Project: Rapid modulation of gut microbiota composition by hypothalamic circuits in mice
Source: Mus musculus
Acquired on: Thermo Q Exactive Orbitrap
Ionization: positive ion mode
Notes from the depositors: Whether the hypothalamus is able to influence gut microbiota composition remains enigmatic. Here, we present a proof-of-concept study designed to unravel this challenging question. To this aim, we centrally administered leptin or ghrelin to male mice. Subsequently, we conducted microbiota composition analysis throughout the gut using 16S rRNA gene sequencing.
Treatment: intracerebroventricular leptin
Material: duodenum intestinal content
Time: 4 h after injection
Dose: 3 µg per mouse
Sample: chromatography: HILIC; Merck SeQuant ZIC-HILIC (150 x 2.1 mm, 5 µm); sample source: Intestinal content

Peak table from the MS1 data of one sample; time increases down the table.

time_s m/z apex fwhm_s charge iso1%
636 260.160 4.6e5 22 - -
636 276.155 3.6e5 22 - -
636 213.123 3.4e5 25 - -
636 83.081 2.6e5 41 - -
636 117.102 1.4e5 25 - -
636 155.082 1.3e5 44 - -
636 119.092 1.2e5 38 - -
636 96.044 1.1e5 48 - -
636 357.355 8.5e4 38 - -
636 375.187 7.5e4 22 - -
639 219.134 1.4e6 9 - -
639 303.166 1.3e6 13 - -
639 246.145 1.2e6 19 - -
639 162.100 9.5e5 22 - -
639 310.176 4.1e5 16 - -
639 284.160 3.2e5 19 - -
639 211.144 2.1e5 19 - -
639 162.156 1.7e5 19 - -
639 153.066 9.7e4 45 - -
642 94.053 6.3e5 420 - -
642 131.162 1.1e5 57 - -
642 81.064 6.8e4 29 - -
642 118.092 6.7e4 13 - -
645 117.066 1.2e6 13 - -
645 79.992 1.0e6 19 - -
645 79.987 9.5e5 10 - -
645 80.009 4.5e5 10 - -
645 175.108 4.2e5 10 - -
645 284.030 2.6e5 13 - -
645 63.057 1.5e5 16 - -
645 102.128 9.5e4 38 - -
648 542.731 2.9e5 13 - -
648 79.986 2.7e5 16 - -
648 112.896 1.3e5 13 - -
652 374.808 1.2e6 13 - -
652 292.845 1.2e6 10 - -
652 458.769 5.6e5 13 - -
652 79.993 3.4e5 19 - -
652 190.912 1.8e5 22 - -
652 79.996 1.1e5 13 - -
